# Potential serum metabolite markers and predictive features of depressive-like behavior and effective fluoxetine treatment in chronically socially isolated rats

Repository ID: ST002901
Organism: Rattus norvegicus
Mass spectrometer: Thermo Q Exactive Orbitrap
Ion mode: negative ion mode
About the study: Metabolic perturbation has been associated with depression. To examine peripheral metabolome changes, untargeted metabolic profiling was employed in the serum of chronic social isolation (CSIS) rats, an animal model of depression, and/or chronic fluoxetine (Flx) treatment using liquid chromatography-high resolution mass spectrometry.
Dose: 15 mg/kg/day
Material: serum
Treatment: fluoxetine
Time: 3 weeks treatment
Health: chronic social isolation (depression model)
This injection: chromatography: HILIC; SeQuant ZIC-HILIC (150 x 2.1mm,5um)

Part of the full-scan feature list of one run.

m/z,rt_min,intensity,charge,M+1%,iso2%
886.6110,10.81,2.0e5,-,-,-
424.8700,10.81,1.8e5,-,-,-
340.9082,10.81,1.8e5,-,-,-
675.7089,10.81,1.5e5,-,-,-
364.8695,10.81,1.4e5,-,-,-
448.8311,10.81,1.2e5,-,-,-
508.8310,10.81,1.2e5,-,-,-
592.7929,10.81,1.1e5,-,-,-
532.7920,10.81,1.0e5,-,-,-
256.9471,10.81,1.0e5,-,-,-
142.9764,10.81,9.1e4,-,-,-
286.8531,10.81,7.5e4,-,-,-
120.9291,10.81,7.5e4,-,-,-
616.7536,10.81,6.2e4,-,-,-
170.9711,10.81,5.7e4,-,-,-
132.9631,10.81,5.6e4,-,-,-
676.7548,10.81,5.4e4,-,-,-
426.8677,10.81,5.3e4,-,-,-
370.8148,10.81,5.0e4,-,-,-
700.7163,10.81,4.8e4,-,-,-
90.0311,10.81,4.8e4,-,-,-
84.9696,10.81,4.2e4,-,-,-
372.8121,10.81,3.8e4,-,-,-
534.7906,10.81,3.8e4,-,-,-
342.9062,10.81,3.4e4,-,-,-
618.7528,10.81,3.1e4,-,-,-
143.0723,10.81,2.8e4,-,-,-
456.7737,10.81,2.7e4,-,-,-
128.9995,10.87,1.3e5,-,-,-
280.9082,10.87,1.2e5,-,-,-
196.9476,10.87,7.0e4,-,-,-
218.9916,10.87,6.2e4,-,-,-
366.8676,10.87,3.6e4,-,-,-
122.0009,10.87,2.0e4,-,-,-
274.8897,10.92,1.6e4,-,-,-
113.0258,10.98,3.8e5,-,-,-
697.3112,10.98,3.0e5,2,79,-
132.0678,10.98,2.1e5,-,-,-
174.9569,10.98,2.6e4,-,-,-
269.0877,11.03,4.3e5,-,-,-
157.0127,11.03,1.9e5,-,-,-
89.0474,11.03,9.7e4,-,-,-
290.0880,11.03,5.1e4,-,-,-
186.0891,11.09,4.8e5,-,-,-
86.0001,11.09,2.2e5,-,-,-
190.9292,11.09,2.1e5,-,-,-
243.9680,11.09,1.9e5,-,-,-
132.8691,11.09,1.2e5,-,-,-
155.8752,11.09,8.6e4,-,-,-
315.0935,11.09,7.9e4,-,-,-
134.8663,11.09,7.8e4,-,-,-
98.9500,11.09,7.1e4,-,-,-
150.9989,11.09,3.8e4,-,-,-
138.0209,11.09,3.1e4,-,-,-
245.0528,11.09,3.1e4,-,-,-
172.9586,11.09,2.9e4,-,-,-
98.0257,11.09,1.9e4,-,-,-
207.9692,11.14,2.4e5,-,-,-
221.0128,11.14,1.7e5,-,-,-
196.0733,11.14,9.1e4,-,-,-
99.9268,11.14,7.0e4,-,-,-
145.0629,11.14,4.4e4,-,-,-
155.9530,11.14,3.6e4,-,-,-
166.0154,11.14,2.2e4,-,-,-
159.0785,11.19,1.2e5,-,-,-
89.0024,11.19,8.9e4,-,-,-
66.0097,11.19,8.9e4,-,-,-
74.0241,11.19,8.9e4,-,-,-
89.0342,11.19,5.4e4,-,-,-
264.9347,11.19,2.8e4,-,-,-
92.0351,11.25,4.9e5,-,-,-
258.9789,11.25,4.6e5,-,-,-
117.0206,11.25,4.0e5,-,-,-
304.0707,11.25,1.6e5,-,-,-
230.9970,11.25,1.3e5,-,-,-
175.0256,11.25,1.3e5,-,-,-
187.9425,11.25,1.2e5,-,-,-
118.9053,11.25,8.7e4,-,-,-
83.0254,11.25,8.4e4,-,-,-
96.0100,11.25,7.9e4,-,-,-
171.9478,11.25,7.7e4,-,-,-
232.9316,11.25,7.0e4,-,-,-
115.0049,11.25,5.8e4,-,-,-
142.0520,11.25,4.1e4,-,-,-
135.9720,11.25,4.0e4,-,-,-
112.0417,11.25,3.9e4,-,-,-
162.9835,11.25,3.6e4,-,-,-
138.0320,11.25,3.5e4,-,-,-
120.9025,11.25,3.2e4,-,-,-
130.9312,11.25,3.1e4,-,-,-
132.0395,11.25,2.6e4,-,-,-
110.0261,11.25,2.6e4,-,-,-
139.0048,11.25,1.7e4,-,-,-
129.0570,11.30,4.7e5,-,-,-
105.0205,11.30,2.6e5,-,-,-
293.1758,11.30,1.3e5,-,-,-
215.0335,11.30,1.2e5,-,-,-
191.0568,11.30,5.8e4,-,-,-
205.0359,11.30,3.0e4,-,-,-
187.0981,11.30,2.4e4,-,-,-
